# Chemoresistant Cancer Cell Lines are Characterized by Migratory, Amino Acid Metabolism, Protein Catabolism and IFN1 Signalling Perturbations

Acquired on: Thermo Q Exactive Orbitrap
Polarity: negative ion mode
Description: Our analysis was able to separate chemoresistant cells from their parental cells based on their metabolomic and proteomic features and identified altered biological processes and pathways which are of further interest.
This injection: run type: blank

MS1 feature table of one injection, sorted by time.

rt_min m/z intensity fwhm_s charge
17.19 176.8170 1.5e5 15 -
17.19 235.1699 1.0e5 19 -
17.20 134.8757 1.6e5 5 -
17.22 293.7701 3.4e5 61 -
17.22 178.8149 2.4e5 19 -
17.22 747.7876 1.6e5 11 -
17.22 224.8975 1.4e5 21 -
17.22 412.6264 1.3e5 32 -
17.22 182.9318 9.8e4 5 -
17.23 218.8278 2.1e5 27 -
17.23 407.6563 1.9e5 29 -
17.23 537.8315 1.4e5 15 -
17.23 621.7702 1.2e5 13 -
17.23 132.8851 1.1e5 40 -
17.23 114.8927 1.0e5 13 -
17.23 157.1231 9.9e4 19 -
17.25 707.7674 1.8e5 5 -
17.25 116.9282 1.4e5 38 -
17.26 204.8978 1.6e5 17 -
17.26 156.9271 1.3e5 6 -
17.26 492.5927 1.2e5 6 -
17.26 760.7514 1.2e5 5 -
17.26 187.8575 1.0e5 19 -
17.28 313.7331 2.0e5 21 -
17.28 299.7629 1.7e5 15 -
17.28 325.9032 1.3e5 8 -
17.28 133.0140 1.2e5 43 -
17.28 417.8581 1.1e5 9 -
17.28 641.8225 9.1e4 5 -
17.29 96.9878 2.7e5 4 -
17.29 319.6983 1.9e5 22 -
17.29 430.8379 1.6e5 8 -
17.29 220.1461 1.0e5 6 -
17.29 485.8517 9.2e4 7 -
17.29 280.7082 9.2e4 9 -
17.31 205.8676 2.6e5 20 -
17.31 557.8409 1.4e5 26 -
17.32 780.7546 1.1e5 10 -
17.34 420.8379 2.3e5 34 -
17.37 421.8370 1.3e5 20 -
17.37 115.0035 1.0e5 42 -
17.38 403.6607 6.5e5 45 -
17.38 568.7891 1.6e5 22 -
17.38 185.1053 1.5e5 18 -
17.38 353.8883 1.4e5 5 -
17.38 212.7895 1.3e5 16 -
17.38 897.7052 1.1e5 8 -
17.38 340.7120 1.0e5 10 -
17.40 312.6968 5.9e5 44 -
17.40 321.6960 4.4e5 35 -
17.40 405.6587 3.6e5 38 -
17.40 203.8140 2.9e5 23 -
17.40 392.6622 2.0e5 6 -
17.40 267.7475 1.8e5 30 -
17.40 205.8579 1.7e5 36 -
17.40 410.6289 1.6e5 13 -
17.40 386.6977 1.5e5 63 -
17.40 123.8972 1.1e5 14 -
17.40 480.7998 1.0e5 20 -
17.40 187.8747 9.9e4 11 -
17.40 124.9052 9.8e4 34 -
17.42 323.6938 5.0e5 6 -
17.42 325.6914 3.1e5 20 -
17.42 389.6911 2.8e5 57 -
17.42 288.8707 1.2e5 19 -
17.42 100.9972 1.1e5 14 -
17.43 95.9800 2.0e5 69 -
17.43 203.8083 1.6e5 22 -
17.45 249.7815 3.5e5 37 -
17.45 291.8955 1.5e5 31 -
17.45 203.8595 1.4e5 16 -
17.46 429.8387 1.8e5 27 -
17.46 373.8844 1.4e5 24 -
17.48 376.8563 2.1e5 9 -
17.48 440.8079 1.8e5 20 -
17.48 312.8837 1.6e5 9 -
17.48 473.8203 1.4e5 18 -
17.48 374.8349 1.4e5 21 -
17.48 417.8574 1.0e5 7 -
17.49 137.9536 2.9e5 67 -
17.49 470.6316 2.4e5 26 -
17.49 344.8769 1.6e5 19 -
17.49 240.7533 1.4e5 31 -
17.49 460.8072 1.3e5 9 -
17.49 315.8725 1.3e5 6 -
17.49 117.0191 1.1e5 10 -
17.49 188.8288 1.0e5 16 -
17.51 295.7682 5.2e5 91 -
17.51 161.8844 4.3e5 34 -
17.51 205.8640 3.6e5 17 -
17.51 316.6918 3.1e5 35 -
17.51 205.7951 2.5e5 7 -
17.51 367.8560 2.3e5 24 -
17.51 205.8057 2.1e5 29 -
17.51 203.7980 2.1e5 15 -
17.51 356.8600 2.1e5 20 -
17.51 114.9151 1.6e5 31 -
17.51 207.8620 1.5e5 11 -
17.51 134.8830 1.4e5 14 -
17.51 406.8698 1.3e5 15 -
17.51 116.9139 1.1e5 14 -
17.51 118.9016 1.0e5 34 -
17.52 357.8589 1.5e5 17 -
17.52 334.8685 1.4e5 16 -
17.52 140.9169 1.1e5 31 -
17.52 368.8543 1.1e5 9 -
17.52 353.8883 1.0e5 5 -
17.52 121.0293 9.8e4 39 -
17.54 515.8078 1.4e5 19 -
17.54 431.8379 1.3e5 16 -
17.54 364.8727 9.9e4 13 -
17.54 410.6281 9.4e4 23 -
17.55 194.8338 3.2e5 31 -
17.55 323.8745 2.0e5 9 -
17.55 220.7903 1.3e5 28 -
17.55 516.8056 1.3e5 18 -
17.57 196.8317 3.1e5 36 -
17.57 229.7905 2.5e5 40 -
17.57 377.8546 1.7e5 16 -
17.57 198.8294 1.4e5 32 -
17.57 358.8586 1.1e5 16 -
17.58 314.6944 5.5e5 45 -
17.58 172.9575 3.6e5 38 -
17.58 324.8728 1.6e5 16 -
17.60 338.6522 1.9e5 28 -
17.60 434.5532 1.6e5 26 -
17.60 311.8918 1.1e5 7 -
17.60 114.8928 9.8e4 6 -
17.60 187.0973 9.5e4 11 -
17.60 116.8831 9.3e4 20 -
17.61 159.8866 5.5e5 35 -
17.61 458.8096 1.6e5 19 -
17.61 114.8875 1.3e5 37 -
17.61 144.9691 1.3e5 11 -
17.61 163.8818 1.1e5 18 -
17.61 180.8130 9.4e4 8 -
17.64 293.1756 3.4e5 64 -
17.64 430.5580 3.1e5 26 -
17.64 432.5552 3.1e5 27 -
17.64 205.8164 2.1e5 13 -
17.64 141.9204 1.8e5 32 -
17.64 232.8088 1.5e5 7 -
17.64 222.8037 1.3e5 30 -
17.64 134.8850 1.2e5 10 -
17.64 116.9152 1.1e5 10 -
17.64 338.7143 9.8e4 20 -
17.64 180.9344 9.5e4 9 -
17.66 98.9336 7.3e5 60 -
17.66 336.6545 6.3e5 37 -
17.66 530.4534 4.7e5 24 -
17.66 532.4513 3.5e5 25 -
17.66 310.6983 2.6e5 43 -
17.66 526.4586 2.1e5 23 -
17.66 205.7990 2.1e5 8 -
17.66 428.5600 2.0e5 28 -
17.66 392.8369 1.5e5 12 -
17.66 232.7874 1.5e5 25 -
17.66 318.6893 1.0e5 18 -
17.66 204.8980 9.7e4 6 -
17.66 207.7966 9.5e4 8 -
17.66 226.7992 9.4e4 11 -
17.67 408.8544 2.7e5 12 -
17.67 278.7108 2.1e5 49 -
17.67 515.3298 2.1e5 28 -
17.67 628.7697 1.7e5 12 -
17.67 119.9431 1.2e5 59 -
17.67 259.7826 1.2e5 16 -
17.67 562.7962 1.2e5 8 -
17.67 187.8748 1.0e5 37 -
17.67 428.8244 9.7e4 8 -
17.67 103.9987 9.6e4 39 -
17.69 355.8723 2.8e5 10 -
17.69 456.8335 1.8e5 15 -
17.69 375.8689 1.3e5 26 -
17.69 840.6963 1.3e5 10 -
17.71 500.8231 2.3e5 11 -
17.71 169.0980 1.2e5 28 -
17.71 384.8438 9.2e4 9 -
17.72 114.8932 1.2e5 15 -
17.74 416.8409 6.8e5 11 -
17.74 522.8051 2.8e5 12 -
17.74 424.8278 1.2e5 6 -
17.74 98.9667 1.1e5 12 -
17.75 174.9126 3.5e5 36 -
17.75 394.8580 1.6e5 8 -
17.75 538.7789 1.4e5 11 -
17.75 456.8615 1.0e5 17 -
17.77 514.3278 6.7e5 44 -
17.77 118.9333 2.8e5 56 -
17.77 203.8666 2.6e5 6 -
17.77 363.8594 1.7e5 9 -
17.77 203.8083 1.5e5 13 -
17.77 371.8464 1.3e5 7 -
17.78 350.8694 5.0e5 14 -
17.78 534.4489 2.3e5 26 -
17.78 194.8764 2.2e5 38 -
17.78 644.7422 1.4e5 13 -
17.80 310.8771 7.8e5 13 -
17.80 440.8593 7.3e5 3 -
17.80 740.4983 2.9e5 80 1
17.80 516.7954 1.9e5 9 -
17.80 372.8772 1.4e5 13 -
17.80 234.7737 1.2e5 5 -
17.81 244.9054 7.8e5 16 -
17.81 176.9108 1.8e5 40 -
17.81 187.8575 9.1e4 27 -
17.83 432.8147 4.1e5 10 -
17.83 394.6602 1.9e5 9 -
17.83 178.9337 1.9e5 22 -
17.83 410.8318 1.2e5 11 -
17.83 315.7314 1.2e5 31 -
17.83 472.8064 1.0e5 10 -
17.83 280.7086 1.0e5 21 -
17.83 147.0296 9.1e4 25 -
17.84 528.4564 4.1e5 25 -
17.84 318.7238 3.1e5 31 -
17.84 192.8788 2.8e5 36 -
17.84 205.7944 2.0e5 12 -
17.84 203.8597 1.5e5 12 -
17.84 232.7874 1.4e5 14 -
17.84 112.9854 1.1e5 53 -
17.84 296.7280 1.1e5 12 -
17.84 128.0351 1.1e5 6 -
17.86 366.8434 3.0e5 12 -
17.86 288.8952 2.0e5 14 -
17.86 276.7133 1.8e5 54 -
17.86 139.9505 1.8e5 66 -
17.86 392.6630 1.4e5 35 -
17.86 274.7155 1.4e5 20 -
17.86 532.7709 1.2e5 8 -
17.87 448.7883 2.7e5 8 -
17.87 426.8060 1.6e5 10 -
17.87 266.9133 1.2e5 16 -
17.89 260.8796 6.1e5 21 -
17.89 326.8510 4.6e5 12 -
17.89 388.8512 1.7e5 16 -
17.89 252.8899 1.5e5 17 -
17.89 683.2672 1.0e5 11 -
17.90 488.8085 9.8e4 10 -
17.92 304.8692 3.0e5 20 -
17.92 382.8175 1.8e5 12 -
17.92 206.9108 1.3e5 19 -
17.92 453.3344 1.1e5 23 -
17.92 202.1527 9.7e4 13 -
17.93 342.8248 4.2e5 23 -
17.93 564.7179 1.5e5 6 -
17.93 96.9772 1.4e5 45 -
17.93 205.8060 1.1e5 6 -
17.93 548.7436 9.5e4 7 -
17.95 205.8163 2.4e5 11 -
17.95 404.8251 2.3e5 23 -
17.95 464.7627 2.2e5 12 -
17.95 442.7810 1.4e5 17 -
17.95 177.0918 1.2e5 30 -
17.97 542.7368 1.3e5 10 -
17.98 305.8693 1.5e5 19 -
17.98 161.9578 1.5e5 19 -
17.98 175.0608 1.2e5 42 -
17.98 366.8680 1.1e5 14 -
18.00 90.9711 1.8e5 45 -
18.00 504.7817 1.4e5 16 -
18.00 235.1698 1.3e5 31 -
18.00 141.9493 1.2e5 49 -
18.00 344.8237 1.2e5 12 -
18.01 398.7913 2.5e5 13 -
18.01 604.7371 1.5e5 5 -
18.01 470.6317 1.3e5 13 -
18.03 480.7368 2.0e5 15 -
18.03 251.7796 1.9e5 22 -
18.03 123.8973 1.1e5 6 -
18.04 223.8096 1.5e5 13 -
18.04 289.9008 1.1e5 14 -
18.04 133.0139 1.0e5 7 -
18.04 140.9172 9.6e4 9 -
18.06 244.9313 3.5e5 40 -
18.06 176.8170 1.6e5 32 -
18.06 98.9482 1.2e5 6 -
18.07 130.0871 5.0e5 89 -
18.07 224.8016 2.0e5 12 -
18.07 117.0191 1.3e5 28 -
18.07 203.8594 1.3e5 8 -
18.07 202.9395 1.2e5 15 -
18.10 266.0101 1.2e5 19 -
18.12 156.9517 3.2e5 27 -
18.12 299.7641 1.0e5 7 -
18.13 205.8685 2.3e5 6 -
18.13 203.8187 1.7e5 6 -
18.15 282.8873 7.7e5 61 -
18.15 203.8023 1.4e5 5 -
18.15 132.8512 1.2e5 11 -
18.15 123.8976 9.8e4 8 -
18.16 278.8514 4.5e5 52 -
18.16 203.8141 2.6e5 36 -
18.16 307.8667 1.5e5 19 -
18.16 116.9760 1.3e5 6 -
18.16 256.2361 1.0e5 30 -
18.18 360.7973 5.1e5 59 -
18.18 214.8938 1.7e5 26 -
18.18 216.8913 1.2e5 18 -
18.19 116.9506 2.8e5 11 -
18.19 140.9394 1.6e5 20 -
18.19 296.8394 1.1e5 11 -
18.21 478.7274 1.4e5 4 -
18.21 758.6225 1.3e5 11 -
18.21 98.9668 9.9e4 6 -
18.22 116.9673 3.7e5 10 -
18.22 436.8042 1.7e5 5 -
18.22 284.8854 1.5e5 15 -
18.24 238.8978 2.3e5 27 -
18.24 121.0405 2.0e5 9 -
18.24 547.7201 1.6e5 5 -
18.25 144.9542 4.0e5 50 -
18.25 160.9310 2.4e5 15 -
18.25 116.9731 2.0e5 11 -
18.25 706.6390 1.6e5 5 -
18.25 140.9733 1.5e5 5 -
18.27 482.7997 3.2e5 21 -
18.27 384.8421 2.1e5 18 -
18.27 221.7888 1.7e5 8 -
18.28 203.8673 3.8e5 5 -
18.28 160.9719 3.1e5 10 -
18.28 205.8651 3.0e5 6 -
18.28 236.9013 2.5e5 13 -
18.30 414.7648 7.1e5 58 -
18.30 596.6668 3.1e5 38 -
18.30 696.6218 2.9e5 34 -
18.31 498.7109 3.3e5 7 -
18.31 622.7106 3.0e5 47 -
18.31 460.7537 2.2e5 53 -
18.31 160.9247 2.1e5 13 -
18.31 221.8113 2.0e5 20 -
18.31 399.6629 1.5e5 7 -
18.31 116.9054 1.4e5 10 -
18.33 116.9674 4.3e5 18 -
18.33 522.7539 3.7e5 46 -
18.33 755.6201 2.9e5 14 -
18.33 398.8447 1.9e5 11 -
18.33 278.8282 1.8e5 13 -
18.35 206.8360 6.4e5 149 -
18.35 255.2325 4.7e5 193 -
18.35 874.5539 3.6e5 27 -
18.35 478.7634 3.4e5 9 -
18.35 758.6215 2.6e5 5 -
18.35 372.2214 2.0e5 17 -
18.35 938.5521 2.0e5 15 -
18.35 447.7622 1.9e5 5 -
18.35 116.8939 1.9e5 7 -
18.35 516.7207 1.8e5 5 -
18.35 519.7497 1.8e5 10 -
18.35 205.8058 1.8e5 8 -
18.35 296.8394 1.5e5 7 -
18.35 116.9768 1.4e5 7 -
18.35 140.9394 1.3e5 6 -
18.36 422.7975 5.2e5 39 -
18.36 525.7060 4.4e5 15 -
18.36 699.6891 3.1e5 26 -
18.36 244.8928 2.0e5 5 -
18.36 405.6591 1.5e5 11 -
18.38 499.7762 4.7e5 35 -
18.38 814.5515 3.1e5 35 -
18.38 578.6817 2.4e5 34 -
18.38 634.6226 2.2e5 21 -
18.38 660.6638 2.2e5 31 -
18.39 496.7103 6.4e5 28 -
18.39 876.5520 4.0e5 35 -
18.39 568.6515 3.8e5 32 -
18.39 607.6848 3.3e5 7 -
18.39 582.7553 2.6e5 31 -
18.39 134.9699 2.6e5 14 -
18.39 802.6381 2.5e5 25 -
18.39 682.7126 2.2e5 24 -
18.39 529.7406 2.2e5 14 -
18.39 513.6878 1.8e5 15 -
18.41 354.8272 5.2e5 34 -
18.41 517.7514 4.9e5 33 -
18.41 678.6373 4.4e5 33 -
18.41 195.9417 2.6e5 55 -
18.41 716.5929 2.3e5 12 -
18.41 593.6633 1.9e5 12 -
18.41 560.7074 1.7e5 24 -
18.42 487.7499 8.3e5 28 1
18.42 587.7071 7.4e5 25 -
18.42 399.8207 7.4e5 22 -
18.42 656.6625 5.0e5 28 -
18.42 518.7511 4.8e5 18 -
18.42 322.8412 4.6e5 27 -
18.42 720.6670 4.5e5 18 -
18.42 116.9506 4.4e5 22 -
18.42 618.7070 4.1e5 23 -
18.42 155.9186 2.4e5 22 -
18.42 528.7419 2.4e5 12 -
18.42 217.9188 2.3e5 24 -
18.42 338.7934 2.2e5 41 -
18.42 457.7497 2.1e5 13 -
18.42 705.6421 2.0e5 5 -
18.42 722.6635 1.9e5 10 -
18.44 117.9628 8.0e5 57 -
18.44 458.7549 7.6e5 36 -
18.44 210.8813 6.0e5 37 -
18.44 402.8143 4.8e5 44 -
